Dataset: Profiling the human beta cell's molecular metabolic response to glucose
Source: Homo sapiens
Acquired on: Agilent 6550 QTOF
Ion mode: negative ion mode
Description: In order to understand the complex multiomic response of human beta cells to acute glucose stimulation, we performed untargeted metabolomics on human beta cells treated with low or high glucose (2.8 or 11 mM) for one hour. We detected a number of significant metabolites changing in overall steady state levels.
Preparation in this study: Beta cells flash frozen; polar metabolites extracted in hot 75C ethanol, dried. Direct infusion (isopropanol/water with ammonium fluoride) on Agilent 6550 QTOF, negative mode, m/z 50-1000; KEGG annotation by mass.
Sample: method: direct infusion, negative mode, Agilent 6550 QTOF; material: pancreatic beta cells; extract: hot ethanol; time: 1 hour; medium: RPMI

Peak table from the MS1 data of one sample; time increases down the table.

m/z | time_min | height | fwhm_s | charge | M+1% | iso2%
894.942 | 0.35 | 5.1e3 | 14 | - | - | -
92.996 | 0.35 | 4.8e3 | 13 | - | - | -
182.947 | 0.35 | 4.0e3 | 7 | - | - | -
294.981 | 0.35 | 3.6e3 | 13 | - | - | -
281.985 | 0.35 | 3.1e3 | 12 | - | - | -
381.978 | 0.35 | 3.0e3 | 12 | - | - | -
394.974 | 0.36 | 9.5e3 | 14 | - | - | -
594.961 | 0.36 | 7.4e3 | 15 | - | - | -
82.978 | 0.36 | 4.6e3 | 14 | - | - | -
333.187 | 0.36 | 4.5e3 | 13 | - | - | -
181.013 | 0.36 | 4.5e3 | 14 | - | - | -
301.971 | 0.36 | 4.2e3 | 11 | - | - | -
1005.830 | 0.36 | 3.1e3 | 8 | - | - | -
339.201 | 0.36 | 3.0e3 | 5 | - | - | -
331.982 | 0.36 | 2.8e3 | 12 | - | - | -
299.258 | 0.36 | 2.7e3 | 11 | - | - | -
133.923 | 0.37 | 9.3e3 | 16 | - | - | -
444.971 | 0.37 | 7.9e3 | 16 | - | - | -
377.306 | 0.37 | 6.2e3 | 14 | - | - | -
383.011 | 0.37 | 3.3e3 | 12 | - | - | -
151.076 | 0.37 | 3.2e3 | 10 | - | - | -
207.165 | 0.37 | 2.9e3 | 10 | - | - | -
295.226 | 0.37 | 2.8e3 | 12 | - | - | -
131.034 | 0.37 | 2.6e3 | 10 | - | - | -
367.356 | 0.37 | 2.5e3 | 11 | - | - | -
227.164 | 0.37 | 2.5e3 | 11 | - | - | -
130.992 | 0.38 | 1.7e4 | 17 | - | - | -
279.232 | 0.38 | 1.5e4 | 17 | 1 | 25 | -
114.933 | 0.38 | 1.4e4 | 17 | - | - | -
942.004 | 0.38 | 1.2e4 | 16 | - | - | -
794.948 | 0.38 | 7.5e3 | 16 | - | - | -
194.988 | 0.38 | 6.9e3 | 16 | - | - | -
195.080 | 0.38 | 5.1e3 | 13 | - | - | -
145.086 | 0.38 | 4.9e3 | 14 | - | - | -
347.202 | 0.38 | 3.7e3 | 12 | - | - | -
149.097 | 0.38 | 3.6e3 | 12 | - | - | -
271.227 | 0.38 | 2.9e3 | 10 | - | - | -
124.956 | 0.38 | 2.4e3 | 6 | - | - | -
341.940 | 0.38 | 2.3e3 | 6 | - | - | -
140.960 | 0.40 | 1.7e4 | 16 | - | - | -
253.216 | 0.40 | 6.2e3 | 16 | - | - | -
142.940 | 0.40 | 6.2e3 | 13 | - | - | -
213.185 | 0.40 | 5.3e3 | 14 | - | - | -
341.021 | 0.40 | 4.9e3 | 13 | - | - | -
199.133 | 0.40 | 3.8e3 | 12 | - | - | -
221.081 | 0.40 | 3.0e3 | 9 | - | - | -
239.965 | 0.40 | 2.8e3 | 7 | - | - | -
167.071 | 0.40 | 2.0e3 | 5 | - | - | -
81.953 | 0.41 | 1.0e4 | 15 | - | - | -
297.242 | 0.41 | 8.4e3 | 16 | 1 | 30 | -
141.020 | 0.41 | 6.3e3 | 15 | - | - | -
199.093 | 0.41 | 3.6e3 | 13 | - | - | -
225.020 | 0.41 | 3.3e3 | 5 | - | - | -
107.050 | 0.41 | 3.2e3 | 12 | - | - | -
121.963 | 0.41 | 2.6e3 | 9 | - | - | -
358.933 | 0.41 | 2.5e3 | 11 | - | - | -
417.043 | 0.41 | 2.4e3 | 12 | - | - | -
80.916 | 0.41 | 2.2e3 | 8 | - | - | -
1039.923 | 0.41 | 1.9e3 | 8 | - | - | -
223.028 | 0.42 | 1.3e4 | 18 | - | - | -
241.055 | 0.42 | 8.4e3 | 16 | - | - | -
173.118 | 0.42 | 6.0e3 | 14 | - | - | -
219.175 | 0.42 | 4.6e3 | 13 | - | - | -
228.204 | 0.42 | 3.6e3 | 12 | - | - | -
470.946 | 0.42 | 2.7e3 | 8 | - | - | -
213.149 | 0.42 | 2.6e3 | 9 | - | - | -
81.961 | 0.42 | 2.0e3 | 6 | - | - | -
361.218 | 0.42 | 1.9e3 | 9 | - | - | -
87.003 | 0.43 | 1.7e4 | 17 | - | - | -
257.969 | 0.43 | 4.1e3 | 12 | - | - | -
283.980 | 0.43 | 2.9e3 | 10 | - | - | -
336.326 | 0.43 | 2.5e3 | 9 | - | - | -
241.180 | 0.43 | 2.2e3 | 6 | - | - | -
185.045 | 0.43 | 2.1e3 | 7 | - | - | -
264.160 | 0.43 | 1.9e3 | 6 | - | - | -
86.007 | 0.44 | 5.9e3 | 12 | - | - | -
111.006 | 0.44 | 4.0e3 | 13 | - | - | -
117.972 | 0.44 | 3.9e3 | 12 | - | - | -
200.892 | 0.44 | 3.7e3 | 9 | - | - | -
201.149 | 0.44 | 2.0e3 | 6 | - | - | -
297.278 | 0.44 | 1.7e3 | 6 | - | - | -
341.937 | 0.46 | 3.5e3 | 8 | - | - | -
125.060 | 0.46 | 2.8e3 | 9 | - | - | -
108.045 | 0.46 | 2.6e3 | 10 | - | - | -
231.989 | 0.46 | 2.5e3 | 9 | - | - | -
169.971 | 0.46 | 2.1e3 | 6 | - | - | -
225.185 | 0.46 | 2.1e3 | 5 | - | - | -
229.144 | 0.46 | 2.0e3 | 6 | - | - | -
738.946 | 0.46 | 1.7e3 | 5 | - | - | -
97.975 | 0.47 | 1.3e4 | 16 | - | - | -
261.149 | 0.47 | 4.0e3 | 12 | - | - | -
183.102 | 0.47 | 2.7e3 | 10 | - | - | -
141.092 | 0.47 | 2.5e3 | 10 | - | - | -
169.985 | 0.47 | 2.3e3 | 6 | - | - | -
91.021 | 0.47 | 2.2e3 | 8 | - | - | -
199.061 | 0.47 | 2.2e3 | 5 | - | - | -
307.212 | 0.48 | 5.5e3 | 14 | - | - | -
677.975 | 0.48 | 3.8e3 | 12 | - | - | -
299.957 | 0.48 | 2.7e3 | 9 | - | - | -
151.000 | 0.48 | 2.6e3 | 5 | - | - | -
277.143 | 0.48 | 2.2e3 | 8 | - | - | -
155.107 | 0.48 | 2.1e3 | 6 | - | - | -
481.971 | 0.48 | 2.0e3 | 7 | - | - | -
139.890 | 0.48 | 1.6e3 | 6 | - | - | -
693.970 | 0.49 | 1.4e4 | 15 | - | - | -
171.102 | 0.49 | 1.1e4 | 17 | - | - | -
241.216 | 0.49 | 1.1e4 | 17 | 1 | 19 | -
246.019 | 0.49 | 8.5e3 | 10 | - | - | -
102.964 | 0.49 | 7.6e3 | 15 | - | - | -
178.066 | 0.49 | 6.5e3 | 14 | - | - | -
151.040 | 0.49 | 6.5e3 | 16 | - | - | -
167.975 | 0.49 | 6.3e3 | 11 | - | - | -
207.920 | 0.49 | 4.2e3 | 13 | - | - | -
257.987 | 0.49 | 4.2e3 | 11 | - | - | -
87.045 | 0.49 | 4.0e3 | 12 | - | - | -
212.074 | 0.49 | 3.6e3 | 12 | - | - | -
193.005 | 0.49 | 3.5e3 | 8 | - | - | -
95.980 | 0.49 | 2.3e3 | 9 | - | - | -
267.231 | 0.49 | 2.2e3 | 6 | - | - | -
211.134 | 0.49 | 2.1e3 | 8 | - | - | -
220.934 | 0.49 | 1.7e3 | 4 | - | - | -
453.948 | 0.50 | 1.0e4 | 15 | - | - | -
293.197 | 0.50 | 7.5e3 | 15 | - | - | -
192.082 | 0.50 | 6.2e3 | 14 | - | - | -
157.087 | 0.50 | 5.8e3 | 15 | - | - | -
244.984 | 0.50 | 5.7e3 | 15 | - | - | -
349.274 | 0.50 | 4.8e3 | 14 | - | - | -
185.118 | 0.50 | 4.3e3 | 12 | - | - | -
148.983 | 0.50 | 4.3e3 | 7 | - | - | -
371.155 | 0.50 | 3.8e3 | 9 | - | - | -
224.028 | 0.50 | 3.3e3 | 12 | - | - | -
146.967 | 0.50 | 3.2e3 | 9 | - | - | -
82.960 | 0.50 | 2.8e3 | 10 | - | - | -
156.942 | 0.50 | 2.2e3 | 7 | - | - | -
299.975 | 0.50 | 2.2e3 | 8 | - | - | -
169.123 | 0.50 | 2.1e3 | 5 | - | - | -
110.008 | 0.50 | 1.7e3 | 6 | - | - | -
226.013 | 0.52 | 1.6e4 | 9 | - | - | -
151.996 | 0.52 | 1.5e4 | 8 | - | - | -
149.979 | 0.52 | 1.5e4 | 10 | - | - | -
299.034 | 0.52 | 1.4e4 | 14 | - | - | -
115.076 | 0.52 | 1.2e4 | 17 | - | - | -
101.967 | 0.52 | 1.2e4 | 15 | - | - | -
117.045 | 0.52 | 8.1e3 | 4 | - | - | -
65.001 | 0.52 | 7.7e3 | 14 | - | - | -
76.970 | 0.52 | 7.4e3 | 16 | - | - | -
259.983 | 0.52 | 7.1e3 | 13 | - | - | -
215.982 | 0.52 | 4.6e3 | 11 | - | - | -
250.147 | 0.52 | 2.9e3 | 3 | - | - | -
94.017 | 0.52 | 2.8e3 | 11 | - | - | -
187.133 | 0.52 | 2.8e3 | 3 | - | - | -
309.279 | 0.52 | 2.5e3 | 5 | - | - | -
158.939 | 0.52 | 1.8e3 | 4 | - | - | -
180.989 | 0.53 | 1.8e4 | 17 | - | - | -
199.170 | 0.53 | 1.6e4 | 19 | 1 | 17 | -
172.998 | 0.53 | 6.0e3 | 9 | - | - | -
131.929 | 0.54 | 1.5e4 | 17 | - | - | -
744.549 | 0.55 | 1.7e4 | 6 | - | - | -
741.568 | 0.55 | 1.7e4 | 2 | - | - | -
170.833 | 0.55 | 1.7e4 | 2 | - | - | -
172.830 | 0.55 | 1.6e4 | 2 | - | - | -
460.196 | 0.56 | 1.8e4 | 12 | - | - | -
572.480 | 0.56 | 1.8e4 | 3 | - | - | -
260.881 | 0.56 | 1.8e4 | 9 | - | - | -
478.972 | 0.56 | 1.7e4 | 3 | - | - | -
348.851 | 0.56 | 1.7e4 | 9 | - | - | -
520.960 | 0.56 | 1.7e4 | 3 | - | - | -
844.563 | 0.56 | 1.6e4 | 8 | - | - | -
816.531 | 0.56 | 1.6e4 | 7 | - | - | -
776.557 | 0.56 | 1.6e4 | 11 | - | - | -
89.024 | 0.56 | 1.5e4 | 3 | - | - | -
888.570 | 0.56 | 1.5e4 | 9 | - | - | -
864.558 | 0.56 | 1.4e4 | 11 | - | - | -
786.631 | 0.58 | 1.7e4 | 7 | - | - | -
830.615 | 0.58 | 1.5e4 | 8 | - | - | -
550.706 | 0.58 | 1.4e4 | 6 | - | - | -
549.709 | 0.58 | 1.4e4 | 6 | - | - | -
209.154 | 0.58 | 1.4e4 | 11 | - | - | -
536.931 | 0.58 | 1.2e4 | 7 | - | - | -
574.661 | 0.59 | 1.7e4 | 4 | - | - | -
414.960 | 0.59 | 1.6e4 | 6 | - | - | -
558.691 | 0.59 | 1.6e4 | 6 | - | - | -
557.693 | 0.59 | 1.5e4 | 6 | - | - | -
878.520 | 0.59 | 1.4e4 | 6 | - | - | -
620.676 | 0.59 | 1.4e4 | 5 | - | - | -
572.865 | 0.60 | 1.8e4 | 5 | - | - | -
626.598 | 0.60 | 1.8e4 | 4 | - | - | -
498.705 | 0.60 | 1.8e4 | 4 | - | - | -
590.631 | 0.60 | 1.8e4 | 3 | - | - | -
374.738 | 0.60 | 1.8e4 | 4 | - | - | -
734.538 | 0.60 | 1.8e4 | 4 | - | - | -
614.622 | 0.60 | 1.7e4 | 4 | - | - | -
192.875 | 0.60 | 1.7e4 | 6 | - | - | -
566.677 | 0.60 | 1.7e4 | 5 | - | - | -
718.562 | 0.60 | 1.7e4 | 3 | - | - | -
598.651 | 0.60 | 1.7e4 | 4 | - | - | -
171.012 | 0.60 | 1.7e4 | 10 | - | - | -
530.647 | 0.60 | 1.6e4 | 4 | - | - | -
568.871 | 0.60 | 1.6e4 | 4 | - | - | -
565.678 | 0.60 | 1.6e4 | 4 | - | - | -
586.839 | 0.60 | 1.6e4 | 4 | - | - | -
804.469 | 0.60 | 1.6e4 | 3 | - | - | -
586.671 | 0.60 | 1.5e4 | 4 | - | - | -
567.676 | 0.60 | 1.5e4 | 4 | - | - | -
702.591 | 0.60 | 1.5e4 | 4 | - | - | -
754.560 | 0.60 | 1.5e4 | 4 | - | - | -
554.898 | 0.60 | 1.5e4 | 5 | - | - | -
280.952 | 0.60 | 1.2e4 | 8 | - | - | -
646.563 | 0.61 | 1.7e4 | 3 | - | - | -
603.641 | 0.61 | 1.7e4 | 4 | - | - | -
656.608 | 0.61 | 1.7e4 | 4 | - | - | -
702.525 | 0.61 | 1.7e4 | 3 | - | - | -
604.641 | 0.61 | 1.6e4 | 4 | - | - | -
740.525 | 0.61 | 1.6e4 | 6 | - | - | -
440.747 | 0.61 | 1.6e4 | 4 | - | - | -
591.631 | 0.61 | 1.5e4 | 4 | - | - | -
377.085 | 0.61 | 1.5e4 | 8 | - | - | -
530.878 | 0.61 | 1.5e4 | 4 | - | - | -
575.661 | 0.61 | 1.5e4 | 3 | - | - | -
573.663 | 0.61 | 1.3e4 | 3 | - | - | -
671.265 | 0.61 | 1.3e4 | 4 | - | - | -
194.872 | 0.62 | 1.8e4 | 6 | - | - | -
382.788 | 0.62 | 1.7e4 | 6 | - | - | -
222.887 | 0.62 | 1.5e4 | 9 | - | - | -
587.671 | 0.62 | 1.5e4 | 4 | - | - | -
588.670 | 0.62 | 1.3e4 | 4 | - | - | -
280.845 | 0.62 | 1.3e4 | 6 | - | - | -
464.767 | 0.64 | 1.7e4 | 6 | - | - | -
806.596 | 0.64 | 1.5e4 | 9 | - | - | -
579.686 | 0.64 | 1.5e4 | 5 | - | - | -
508.753 | 0.64 | 1.4e4 | 6 | - | - | -
668.654 | 0.64 | 1.4e4 | 6 | - | - | -
548.743 | 0.64 | 1.3e4 | 7 | - | - | -
542.721 | 0.64 | 1.3e4 | 5 | - | - | -
426.215 | 0.64 | 1.2e4 | 5 | - | - | -
634.716 | 0.65 | 1.6e4 | 4 | - | - | -
814.646 | 0.65 | 1.5e4 | 4 | - | - | -
541.723 | 0.65 | 1.5e4 | 3 | - | - | -
932.561 | 0.65 | 1.4e4 | 4 | - | - | -
912.594 | 0.65 | 1.3e4 | 3 | - | - | -
478.972 | 0.65 | 1.3e4 | 4 | - | - | -
339.035 | 0.65 | 1.2e4 | 6 | - | - | -
946.529 | 0.65 | 1.2e4 | 3 | - | - | -
900.619 | 0.66 | 1.7e4 | 4 | - | - | -
798.676 | 0.66 | 1.7e4 | 4 | - | - | -
1042.554 | 0.66 | 1.6e4 | 4 | - | - | -
742.715 | 0.66 | 1.5e4 | 4 | - | - | -
796.679 | 0.66 | 1.5e4 | 3 | - | - | -
640.770 | 0.66 | 1.4e4 | 3 | - | - | -
1026.584 | 0.66 | 1.4e4 | 3 | - | - | -
1022.588 | 0.66 | 1.4e4 | 3 | - | - | -
572.765 | 0.66 | 1.3e4 | 4 | - | - | -
884.650 | 0.66 | 1.3e4 | 3 | - | - | -
524.754 | 0.66 | 1.2e4 | 3 | - | - | -
816.773 | 0.67 | 1.6e4 | 3 | - | - | -
1006.619 | 0.67 | 1.6e4 | 4 | - | - | -
504.990 | 0.67 | 1.6e4 | 6 | - | - | -
992.646 | 0.67 | 1.6e4 | 4 | - | - | -
570.768 | 0.67 | 1.5e4 | 4 | - | - | -
974.678 | 0.67 | 1.5e4 | 3 | - | - | -
418.207 | 0.67 | 1.4e4 | 6 | - | - | -
750.764 | 0.67 | 1.3e4 | 3 | - | - | -
958.707 | 0.67 | 1.3e4 | 3 | - | - | -
297.220 | 0.67 | 1.3e4 | 6 | - | - | -
132.900 | 0.67 | 1.2e4 | 4 | - | - | -
134.865 | 0.67 | 1.1e4 | 4 | - | - | -
132.868 | 0.67 | 1.0e4 | 4 | - | - | -
540.824 | 0.68 | 1.8e4 | 4 | - | - | -
179.056 | 0.68 | 1.7e4 | 6 | - | - | -
463.001 | 0.68 | 1.7e4 | 5 | - | - | -
346.055 | 0.68 | 1.6e4 | 6 | - | - | -
546.978 | 0.68 | 1.4e4 | 4 | - | - | -
630.957 | 0.68 | 1.3e4 | 6 | - | - | -
170.833 | 0.68 | 1.2e4 | 4 | - | - | -
680.761 | 0.68 | 1.2e4 | 4 | - | - | -
572.995 | 0.68 | 1.1e4 | 4 | - | - | -
588.965 | 0.68 | 9.5e3 | 4 | - | - | -
160.932 | 0.68 | 9.3e3 | 6 | - | - | -
265.108 | 0.68 | 9.2e3 | 5 | - | - | -
385.167 | 0.68 | 9.0e3 | 8 | - | - | -
798.907 | 0.68 | 8.7e3 | 3 | - | - | -
328.058 | 0.68 | 8.4e3 | 6 | - | - | -
348.885 | 0.70 | 1.4e4 | 6 | - | - | -
172.831 | 0.70 | 1.3e4 | 3 | - | - | -
89.024 | 0.70 | 1.3e4 | 7 | - | - | -
280.082 | 0.70 | 1.1e4 | 5 | - | - | -
432.862 | 0.70 | 1.1e4 | 4 | - | - | -
260.076 | 0.70 | 1.1e4 | 5 | - | - | -
614.983 | 0.70 | 1.0e4 | 4 | - | - | -
474.849 | 0.70 | 6.5e3 | 4 | - | - | -
797.568 | 0.70 | 6.1e3 | 7 | - | - | -
301.060 | 0.71 | 1.7e4 | 6 | - | - | -
306.898 | 0.71 | 1.5e4 | 5 | - | - | -
390.873 | 0.71 | 1.4e4 | 6 | - | - | -
385.037 | 0.71 | 1.3e4 | 4 | - | - | -
824.595 | 0.71 | 1.1e4 | 8 | - | - | -
405.921 | 0.71 | 1.1e4 | 4 | - | - | -
473.927 | 0.71 | 1.0e4 | 4 | - | - | -
447.910 | 0.71 | 9.2e3 | 5 | - | - | -
427.025 | 0.71 | 9.0e3 | 4 | - | - | -
398.102 | 0.71 | 8.8e3 | 6 | - | - | -
741.570 | 0.71 | 8.1e3 | 8 | - | - | -
363.933 | 0.71 | 7.7e3 | 6 | - | - | -
248.933 | 0.71 | 7.4e3 | 5 | - | - | -
489.897 | 0.71 | 7.0e3 | 4 | - | - | -
374.896 | 0.71 | 6.7e3 | 4 | - | - | -
343.049 | 0.71 | 6.6e3 | 5 | - | - | -
154.934 | 0.71 | 5.9e3 | 9 | - | - | -
305.975 | 0.72 | 1.6e4 | 10 | - | - | -
614.345 | 0.72 | 1.5e4 | 5 | - | - | -
264.910 | 0.72 | 1.4e4 | 8 | - | - | -
565.346 | 0.72 | 9.4e3 | 6 | - | - | -
652.435 | 0.72 | 6.4e3 | 5 | - | - | -
744.552 | 0.72 | 6.4e3 | 5 | - | - | -
206.945 | 0.72 | 6.1e3 | 9 | - | - | -
281.076 | 0.72 | 5.8e3 | 6 | - | - | -
800.564 | 0.72 | 5.4e3 | 5 | - | - | -
866.584 | 0.72 | 4.9e3 | 5 | - | - | -
290.921 | 0.72 | 4.8e3 | 6 | - | - | -
321.945 | 0.73 | 9.2e3 | 10 | - | - | -
389.951 | 0.73 | 7.1e3 | 4 | - | - | -
840.568 | 0.73 | 6.9e3 | 5 | - | - | -
264.928 | 0.73 | 6.2e3 | 8 | - | - | -
323.943 | 0.73 | 4.5e3 | 8 | - | - | -
488.236 | 0.74 | 1.4e4 | 9 | - | - | -
460.259 | 0.74 | 8.2e3 | 7 | - | - | -
751.544 | 0.74 | 3.0e3 | 4 | - | - | -
603.095 | 0.76 | 4.1e3 | 6 | - | - | -
753.871 | 0.76 | 3.9e3 | 6 | - | - | -
1005.495 | 0.78 | 3.8e3 | 6 | - | - | -
220.895 | 0.79 | 2.8e3 | 5 | - | - | -
144.110 | 0.79 | 2.3e3 | 4 | - | - | -
217.014 | 0.82 | 2.0e3 | 6 | - | - | -
298.245 | 0.82 | 1.9e3 | 6 | - | - | -
242.055 | 0.84 | 2.6e3 | 4 | - | - | -
255.196 | 0.84 | 2.1e3 | 7 | - | - | -
94.037 | 0.88 | 2.7e3 | 9 | - | - | -
213.076 | 0.88 | 1.8e3 | 3 | - | - | -
